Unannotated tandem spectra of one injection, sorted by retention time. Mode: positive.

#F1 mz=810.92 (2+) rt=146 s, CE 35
<pre>
666.02 (25);
680.03 (80);
680.90 (7);
722.60 (24);
727.70 (8);
736.38 (100);
737.00 (69);
788.26 (32);
792.70 (5);
793.55 (10);
801.62 (10);
994.40 (6);
995.30 (5);
1065.46 (12);
1066.51 (5);
1164.49 (26);
1165.50 (16);
1221.50 (11);
1222.51 (8)
</pre>

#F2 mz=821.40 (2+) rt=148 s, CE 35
<pre>
478.22 (16);
648.39 (17);
668.55 (49);
677.16 (22);
682.50 (71);
690.98 (24);
725.22 (23);
733.61 (22);
739.12 (38);
791.55 (14);
804.26 (38);
805.15 (15);
812.74 (100);
813.56 (21);
1070.39 (12);
1133.47 (27);
1134.54 (13);
1169.46 (33);
1226.54 (29);
1227.64 (19);
1246.54 (32);
1247.57 (19)
</pre>

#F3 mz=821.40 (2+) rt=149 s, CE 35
<pre>
478.34 (30);
660.04 (25);
668.50 (71);
676.84 (23);
677.50 (19);
682.48 (100);
690.80 (19);
693.55 (21);
725.03 (29);
733.60 (36);
739.09 (47);
795.84 (18);
799.34 (28);
804.24 (97);
812.73 (98);
962.44 (28);
1133.55 (46);
1169.55 (53);
1226.52 (59);
1227.62 (31);
1246.61 (55);
1247.69 (26)
</pre>

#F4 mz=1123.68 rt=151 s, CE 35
<pre>
994.59 (7);
1037.66 (4);
1065.60 (100);
1105.68 (24)
</pre>

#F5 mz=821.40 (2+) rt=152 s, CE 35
<pre>
478.29 (22);
577.32 (17);
668.56 (63);
677.03 (26);
682.51 (98);
725.09 (27);
733.61 (36);
738.97 (50);
799.19 (29);
804.10 (81);
804.86 (37);
812.65 (100);
813.43 (21);
962.56 (20);
1070.44 (16);
1133.54 (40);
1169.58 (38);
1170.54 (29);
1226.51 (56);
1227.49 (26);
1246.63 (53);
1247.71 (24)
</pre>

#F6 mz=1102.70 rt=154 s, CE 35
<pre>
372.74 (4);
485.28 (11);
486.31 (28);
487.31 (13);
504.34 (7);
607.42 (15);
608.24 (5);
638.22 (4);
647.34 (25);
648.38 (28);
665.32 (67);
666.36 (100);
860.47 (6);
892.49 (5);
971.47 (9);
989.49 (6);
1044.39 (34);
1084.64 (47)
</pre>

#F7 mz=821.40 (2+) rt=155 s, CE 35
<pre>
396.16 (23);
478.28 (26);
660.01 (19);
668.52 (66);
676.92 (31);
682.22 (47);
682.83 (30);
690.95 (22);
693.51 (25);
701.90 (22);
733.58 (29);
739.01 (59);
799.20 (23);
804.20 (71);
812.74 (100);
1133.45 (40);
1134.61 (19);
1169.42 (47);
1226.50 (44);
1227.52 (26);
1246.57 (45);
1247.55 (22)
</pre>

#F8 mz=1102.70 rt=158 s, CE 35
<pre>
339.26 (5);
485.35 (16);
486.30 (15);
487.25 (8);
607.43 (7);
608.29 (11);
633.00 (5);
633.62 (6);
647.39 (23);
648.42 (26);
665.33 (64);
666.29 (100);
860.24 (7);
892.49 (11);
893.41 (12);
1044.32 (19);
1084.68 (44)
</pre>

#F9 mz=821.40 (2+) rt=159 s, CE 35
<pre>
478.31 (25);
583.43 (22);
668.43 (57);
676.87 (29);
682.23 (74);
682.87 (35);
691.07 (41);
725.10 (32);
733.55 (25);
738.85 (44);
739.49 (22);
799.20 (43);
804.22 (63);
804.97 (25);
812.66 (100);
962.47 (27);
1133.52 (41);
1169.45 (52);
1226.47 (54);
1227.57 (32);
1246.58 (57);
1247.67 (23)
</pre>

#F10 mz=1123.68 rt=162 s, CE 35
<pre>
994.57 (7);
1065.63 (100);
1105.64 (24)
</pre>

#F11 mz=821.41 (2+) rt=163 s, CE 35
<pre>
478.34 (27);
648.48 (17);
668.50 (46);
677.23 (24);
682.55 (93);
691.51 (15);
693.50 (18);
702.14 (18);
725.42 (16);
733.52 (19);
739.18 (50);
799.61 (19);
804.25 (42);
805.05 (26);
812.82 (100);
813.44 (29);
1133.56 (34);
1169.55 (34);
1226.53 (40);
1227.55 (20);
1246.59 (29);
1247.75 (17)
</pre>

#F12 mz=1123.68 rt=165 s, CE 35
<pre>
994.58 (7);
1037.61 (4);
1065.64 (100);
1095.61 (4);
1105.63 (24)
</pre>

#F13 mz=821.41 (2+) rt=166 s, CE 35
<pre>
478.30 (25);
648.33 (19);
668.36 (51);
677.12 (24);
682.20 (46);
682.91 (28);
690.97 (19);
693.44 (24);
702.16 (24);
738.84 (27);
803.74 (20);
804.38 (43);
812.62 (100);
813.45 (19);
962.51 (19);
1133.55 (26);
1169.43 (52);
1170.58 (22);
1226.51 (43);
1227.61 (21);
1246.67 (47);
1247.65 (22)
</pre>

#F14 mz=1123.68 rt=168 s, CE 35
<pre>
994.59 (7);
1065.62 (100);
1105.65 (26)
</pre>

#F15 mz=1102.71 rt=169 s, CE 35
<pre>
339.27 (6);
340.19 (8);
391.43 (6);
485.27 (14);
486.28 (16);
487.19 (6);
607.25 (5);
608.36 (10);
633.29 (4);
647.23 (13);
648.32 (23);
665.28 (72);
666.35 (100);
891.29 (5);
892.50 (8);
893.57 (6);
971.51 (5);
989.48 (8);
1044.00 (7);
1044.62 (24);
1084.53 (53)
</pre>

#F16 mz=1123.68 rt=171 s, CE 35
<pre>
994.58 (7);
1065.60 (100);
1066.71 (4);
1105.67 (27)
</pre>

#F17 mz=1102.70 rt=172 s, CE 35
<pre>
339.10 (4);
485.34 (21);
486.33 (11);
487.33 (8);
505.25 (7);
607.29 (7);
608.08 (7);
647.35 (19);
648.36 (24);
664.66 (4);
665.29 (72);
666.36 (100);
834.22 (6);
835.43 (5);
876.46 (6);
891.73 (5);
892.60 (14);
893.32 (10);
971.47 (7);
989.52 (8);
1044.43 (43);
1084.54 (45)
</pre>

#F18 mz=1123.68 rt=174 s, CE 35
<pre>
994.63 (7);
1065.61 (100);
1066.63 (5);
1095.61 (4);
1105.66 (26)
</pre>

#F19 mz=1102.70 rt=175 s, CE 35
<pre>
339.31 (7);
485.18 (12);
486.34 (19);
487.32 (8);
607.17 (6);
608.40 (9);
647.24 (23);
648.36 (27);
665.37 (64);
666.40 (100);
835.53 (5);
892.56 (11);
893.49 (9);
971.50 (9);
989.56 (5);
1044.02 (10);
1044.64 (11);
1084.65 (45)
</pre>

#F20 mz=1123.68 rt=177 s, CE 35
<pre>
994.56 (7);
1065.61 (100);
1066.59 (4);
1105.66 (24)
</pre>

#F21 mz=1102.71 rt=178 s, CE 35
<pre>
340.19 (6);
391.22 (4);
485.35 (17);
486.33 (18);
607.34 (4);
608.44 (8);
633.29 (6);
647.32 (20);
648.32 (32);
665.25 (51);
666.39 (100);
746.27 (5);
834.37 (5);
874.59 (4);
875.28 (4);
892.39 (8);
893.47 (5);
971.32 (6);
1044.47 (35);
1084.50 (39)
</pre>

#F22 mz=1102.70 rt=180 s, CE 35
<pre>
339.12 (5);
485.25 (14);
486.30 (18);
487.18 (8);
608.53 (5);
632.76 (4);
647.48 (22);
648.38 (26);
665.28 (66);
666.30 (100);
892.39 (7);
970.53 (5);
971.45 (7);
989.57 (14);
1043.52 (4);
1044.50 (30);
1084.50 (51)
</pre>

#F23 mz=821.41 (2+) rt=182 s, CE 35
<pre>
396.35 (16);
478.35 (20);
648.39 (16);
668.48 (53);
676.97 (20);
682.50 (61);
691.02 (22);
702.14 (21);
739.13 (42);
798.89 (14);
799.61 (13);
804.22 (39);
805.15 (22);
812.72 (100);
813.45 (30);
1133.54 (27);
1169.47 (34);
1170.58 (16);
1226.52 (39);
1227.56 (33);
1246.68 (32);
1247.58 (25)
</pre>

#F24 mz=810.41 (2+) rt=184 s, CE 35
<pre>
308.22 (6);
666.00 (19);
680.00 (88);
722.34 (13);
723.01 (8);
727.65 (8);
736.36 (100);
736.99 (47);
788.11 (28);
793.15 (16);
994.45 (9);
1065.48 (13);
1066.55 (5);
1164.53 (31);
1165.56 (12);
1221.53 (13);
1222.64 (5)
</pre>

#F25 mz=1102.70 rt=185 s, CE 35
<pre>
357.18 (6);
485.46 (25);
486.39 (25);
487.34 (11);
514.31 (4);
599.43 (4);
607.27 (9);
608.27 (9);
647.32 (20);
648.38 (37);
665.29 (66);
666.26 (100);
746.09 (5);
891.61 (5);
892.52 (4);
893.50 (7);
971.49 (8);
1044.31 (24);
1084.66 (40)
</pre>

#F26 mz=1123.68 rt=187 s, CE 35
<pre>
994.61 (8);
1065.61 (100);
1105.67 (24)
</pre>

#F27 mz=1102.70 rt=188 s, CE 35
<pre>
339.27 (8);
485.30 (20);
486.42 (27);
487.38 (5);
504.47 (7);
607.33 (9);
608.36 (7);
647.38 (20);
648.39 (30);
665.32 (67);
666.43 (100);
835.24 (5);
892.43 (10);
893.31 (7);
971.58 (5);
989.51 (12);
1043.89 (7);
1044.67 (17);
1084.14 (11);
1084.76 (41)
</pre>

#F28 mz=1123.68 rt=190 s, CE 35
<pre>
994.57 (7);
1037.64 (4);
1065.62 (100);
1066.68 (4);
1105.68 (24)
</pre>

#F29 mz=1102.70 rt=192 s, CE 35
<pre>
485.21 (19);
486.29 (20);
505.45 (5);
607.27 (9);
647.23 (25);
648.44 (35);
665.29 (61);
666.31 (100);
746.60 (5);
834.97 (6);
891.38 (5);
892.40 (4);
893.45 (4);
971.57 (4);
989.64 (4);
1044.44 (31);
1084.61 (43)
</pre>

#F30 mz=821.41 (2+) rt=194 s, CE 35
<pre>
478.39 (21);
648.43 (21);
668.54 (53);
677.23 (28);
682.56 (85);
691.04 (39);
702.12 (28);
725.04 (36);
733.38 (24);
738.98 (55);
798.90 (35);
804.22 (59);
804.86 (32);
812.73 (100);
1133.48 (42);
1134.46 (20);
1169.47 (54);
1170.58 (18);
1226.47 (45);
1227.64 (29);
1246.54 (45);
1247.55 (19)
</pre>

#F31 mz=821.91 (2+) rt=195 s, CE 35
<pre>
478.31 (21);
668.54 (57);
682.55 (88);
693.64 (15);
725.08 (20);
733.42 (17);
738.73 (24);
739.49 (20);
798.99 (15);
804.20 (48);
805.09 (31);
812.72 (100);
813.59 (25);
962.49 (16);
1133.58 (25);
1134.59 (17);
1169.50 (36);
1170.58 (26);
1226.60 (33);
1227.59 (29);
1246.58 (28);
1247.60 (25)
</pre>

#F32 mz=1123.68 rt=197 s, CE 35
<pre>
994.56 (7);
1065.61 (100);
1066.70 (4);
1105.67 (25)
</pre>

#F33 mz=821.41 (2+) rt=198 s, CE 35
<pre>
478.41 (25);
648.40 (22);
668.30 (45);
677.08 (42);
682.26 (72);
682.89 (33);
691.01 (19);
725.07 (37);
733.63 (39);
738.80 (30);
739.44 (28);
798.87 (23);
804.23 (61);
812.65 (100);
813.41 (27);
1133.51 (54);
1134.52 (25);
1169.49 (51);
1226.48 (64);
1227.62 (28);
1246.72 (43);
1247.60 (19)
</pre>

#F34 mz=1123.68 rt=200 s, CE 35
<pre>
994.57 (8);
1065.63 (100);
1066.53 (5);
1105.65 (22)
</pre>

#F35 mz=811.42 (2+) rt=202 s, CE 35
<pre>
666.24 (12);
666.95 (5);
680.26 (51);
680.98 (17);
722.88 (17);
723.59 (4);
728.04 (5);
736.84 (100);
737.54 (29);
788.33 (15);
788.97 (8);
793.64 (13);
802.15 (6);
1066.53 (7);
1164.49 (8);
1165.56 (18);
1166.60 (5);
1222.57 (8)
</pre>

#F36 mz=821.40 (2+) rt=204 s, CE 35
<pre>
396.21 (19);
478.26 (18);
668.53 (41);
677.11 (23);
682.26 (52);
683.03 (24);
691.11 (20);
702.13 (23);
724.72 (19);
739.12 (34);
799.06 (20);
804.26 (40);
805.09 (27);
812.73 (100);
813.45 (32);
1133.58 (22);
1169.40 (28);
1170.50 (18);
1226.49 (31);
1227.51 (28);
1246.63 (26);
1247.60 (19)
</pre>

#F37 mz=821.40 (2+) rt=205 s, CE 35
<pre>
478.39 (17);
668.57 (57);
677.11 (25);
682.24 (42);
682.88 (27);
690.94 (24);
701.74 (20);
725.14 (28);
733.72 (32);
738.92 (47);
799.26 (33);
804.19 (73);
804.96 (17);
812.69 (100);
813.54 (17);
1133.47 (25);
1169.47 (35);
1170.57 (24);
1226.49 (53);
1227.59 (22);
1246.68 (36);
1247.76 (18)
</pre>

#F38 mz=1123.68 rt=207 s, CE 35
<pre>
994.59 (8);
1065.61 (100);
1105.64 (25)
</pre>

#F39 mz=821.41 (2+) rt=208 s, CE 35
<pre>
478.29 (21);
648.41 (17);
660.45 (20);
668.64 (56);
677.07 (25);
682.47 (65);
690.67 (16);
701.91 (17);
724.89 (21);
733.48 (27);
739.12 (32);
799.17 (35);
804.20 (64);
805.00 (22);
812.69 (100);
1133.50 (29);
1134.57 (15);
1169.45 (44);
1170.50 (21);
1226.56 (48);
1227.57 (22);
1246.61 (40)
</pre>

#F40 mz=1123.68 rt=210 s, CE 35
<pre>
994.55 (8);
1065.59 (100);
1066.60 (4);
1105.66 (24)
</pre>

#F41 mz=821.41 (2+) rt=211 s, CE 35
<pre>
478.37 (17);
668.48 (45);
677.24 (34);
682.56 (62);
691.12 (20);
702.20 (16);
725.09 (16);
733.60 (32);
739.17 (34);
799.17 (21);
804.20 (29);
804.88 (18);
812.71 (100);
813.60 (30);
1133.52 (20);
1134.53 (16);
1169.57 (30);
1170.55 (21);
1226.51 (31);
1227.53 (18);
1246.59 (37);
1247.64 (16)
</pre>

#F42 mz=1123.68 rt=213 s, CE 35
<pre>
994.60 (6);
1037.63 (4);
1065.61 (100);
1066.69 (4);
1105.64 (23)
</pre>

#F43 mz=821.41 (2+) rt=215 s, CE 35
<pre>
396.32 (20);
478.39 (38);
577.46 (22);
668.56 (65);
677.00 (34);
682.56 (100);
691.17 (24);
693.59 (18);
702.27 (26);
724.83 (18);
739.01 (55);
799.16 (38);
803.78 (23);
804.58 (72);
812.36 (52);
813.01 (63);
962.46 (19);
1133.61 (29);
1169.53 (38);
1226.42 (61);
1227.31 (23);
1246.58 (31)
</pre>

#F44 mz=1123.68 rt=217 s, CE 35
<pre>
994.55 (9);
1065.61 (100);
1105.68 (25)
</pre>

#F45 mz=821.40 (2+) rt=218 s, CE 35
<pre>
396.32 (14);
668.52 (51);
677.04 (21);
682.45 (54);
691.61 (16);
702.10 (17);
725.19 (20);
733.52 (14);
739.11 (38);
804.35 (63);
812.79 (100);
813.57 (33);
962.51 (14);
1070.44 (13);
1133.61 (23);
1134.60 (14);
1169.46 (27);
1170.59 (13);
1226.50 (39);
1227.55 (22);
1246.49 (30);
1247.67 (19)
</pre>

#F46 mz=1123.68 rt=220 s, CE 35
<pre>
994.59 (7);
1037.62 (4);
1065.64 (100);
1066.62 (4);
1095.63 (4);
1105.64 (27)
</pre>

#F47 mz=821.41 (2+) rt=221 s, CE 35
<pre>
478.24 (30);
648.39 (20);
660.08 (22);
668.50 (86);
677.01 (30);
682.53 (91);
725.07 (26);
738.80 (33);
799.03 (34);
803.93 (37);
804.68 (60);
812.72 (100);
1070.47 (30);
1133.56 (35);
1134.55 (21);
1141.50 (19);
1169.51 (47);
1170.49 (22);
1226.50 (59);
1227.61 (39);
1246.57 (52);
1247.49 (23)
</pre>

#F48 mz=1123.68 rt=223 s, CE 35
<pre>
994.72 (7);
1065.60 (100);
1066.70 (4);
1105.62 (25)
</pre>

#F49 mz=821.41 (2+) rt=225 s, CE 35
<pre>
478.40 (28);
577.34 (34);
648.40 (26);
668.41 (60);
676.90 (26);
682.25 (83);
682.89 (42);
691.08 (30);
725.34 (25);
733.59 (53);
739.12 (71);
799.03 (44);
804.16 (79);
812.70 (100);
962.57 (24);
1133.42 (54);
1141.61 (22);
1169.45 (52);
1170.55 (32);
1226.54 (63);
1227.61 (26);
1246.64 (65)
</pre>

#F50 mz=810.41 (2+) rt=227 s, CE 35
<pre>
666.00 (12);
680.01 (55);
722.64 (14);
727.73 (6);
736.53 (100);
788.06 (17);
793.42 (7);
1065.42 (9);
1164.47 (21);
1165.64 (8);
1221.56 (10);
1222.55 (5)
</pre>

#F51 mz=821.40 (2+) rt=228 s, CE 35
<pre>
478.24 (23);
659.83 (21);
668.41 (65);
682.49 (71);
690.85 (23);
701.90 (18);
724.70 (19);
725.62 (17);
733.67 (19);
739.00 (44);
790.74 (17);
799.17 (27);
803.81 (19);
804.59 (46);
812.72 (100);
1070.45 (18);
1133.48 (31);
1134.59 (22);
1169.52 (29);
1226.46 (35);
1246.56 (34);
1247.52 (20)
</pre>

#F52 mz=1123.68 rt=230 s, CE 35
<pre>
994.69 (8);
1065.60 (100);
1066.72 (4);
1095.65 (4);
1105.63 (24)
</pre>

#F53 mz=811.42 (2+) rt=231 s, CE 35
<pre>
666.29 (12);
680.24 (38);
680.99 (15);
723.04 (13);
736.96 (100);
737.99 (5);
788.56 (19);
793.69 (9);
802.12 (5);
1164.56 (7);
1165.56 (12);
1166.62 (5);
1222.56 (6)
</pre>

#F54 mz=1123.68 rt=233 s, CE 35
<pre>
994.66 (9);
1065.61 (100);
1105.66 (27)
</pre>

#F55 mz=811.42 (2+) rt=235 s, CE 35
<pre>
665.80 (5);
666.48 (14);
680.23 (58);
681.00 (18);
723.02 (15);
736.81 (100);
737.55 (33);
788.34 (20);
789.06 (8);
793.75 (11);
802.09 (7);
1065.45 (5);
1066.46 (8);
1164.50 (10);
1165.59 (19);
1166.58 (5);
1222.58 (9)
</pre>

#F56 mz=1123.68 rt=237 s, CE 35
<pre>
994.54 (8);
1037.64 (4);
1065.60 (100);
1066.58 (4);
1105.65 (25)
</pre>

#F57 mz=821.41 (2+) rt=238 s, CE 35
<pre>
478.25 (18);
648.42 (19);
668.59 (53);
676.94 (25);
682.60 (80);
693.65 (17);
725.15 (28);
733.35 (23);
738.78 (26);
739.57 (29);
799.09 (31);
804.16 (48);
804.98 (37);
812.77 (100);
813.53 (27);
1059.45 (17);
1133.41 (26);
1169.60 (46);
1170.63 (18);
1226.52 (46);
1246.59 (34);
1247.49 (21)
</pre>

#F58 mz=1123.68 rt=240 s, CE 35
<pre>
994.57 (8);
1065.59 (100);
1105.66 (24)
</pre>

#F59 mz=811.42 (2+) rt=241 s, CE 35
<pre>
666.49 (11);
679.99 (23);
680.59 (39);
722.85 (15);
723.51 (4);
728.10 (7);
736.77 (100);
737.56 (21);
788.34 (14);
788.96 (8);
793.64 (7);
1065.49 (6);
1066.51 (7);
1164.53 (9);
1165.57 (15);
1166.57 (5);
1222.62 (7)
</pre>

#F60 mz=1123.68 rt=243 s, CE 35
<pre>
994.58 (8);
1037.61 (4);
1065.62 (100);
1105.65 (24)
</pre>

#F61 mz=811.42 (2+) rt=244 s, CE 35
<pre>
666.17 (13);
666.99 (4);
680.22 (52);
681.07 (13);
723.03 (11);
727.90 (4);
736.75 (100);
737.54 (23);
787.84 (5);
788.54 (18);
793.36 (5);
794.10 (7);
801.84 (4);
1065.42 (5);
1066.51 (5);
1164.57 (9);
1165.54 (15);
1166.56 (5);
1221.58 (5);
1222.55 (7)
</pre>

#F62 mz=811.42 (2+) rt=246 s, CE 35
<pre>
666.17 (16);
666.96 (5);
680.20 (57);
680.98 (17);
722.82 (16);
728.01 (6);
736.74 (100);
737.48 (36);
788.31 (20);
789.07 (5);
793.28 (6);
794.06 (9);
802.09 (7);
995.53 (5);
1065.49 (7);
1066.53 (7);
1164.62 (12);
1165.58 (19);
1166.60 (5);
1222.60 (10)
</pre>

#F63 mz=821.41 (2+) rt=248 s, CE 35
<pre>
396.15 (20);
478.29 (36);
668.50 (100);
682.64 (88);
690.93 (46);
701.85 (21);
725.04 (40);
733.34 (35);
739.05 (62);
799.20 (60);
804.20 (76);
804.96 (27);
812.40 (80);
813.03 (89);
1133.46 (57);
1134.71 (22);
1169.50 (61);
1170.51 (22);
1226.52 (72);
1227.62 (30);
1246.67 (63);
1247.62 (28)
</pre>

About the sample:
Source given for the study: Hevea brasiliensis
Acquired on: LTQ-FT (Thermo Fisher Scientific)
This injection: isolate: KDRI2022_MSR1_SSP002; organism: Hevea brasiliensis; tissue: leaf
Title: Hevea brasiliensis leaf metabolite analysis
Accession: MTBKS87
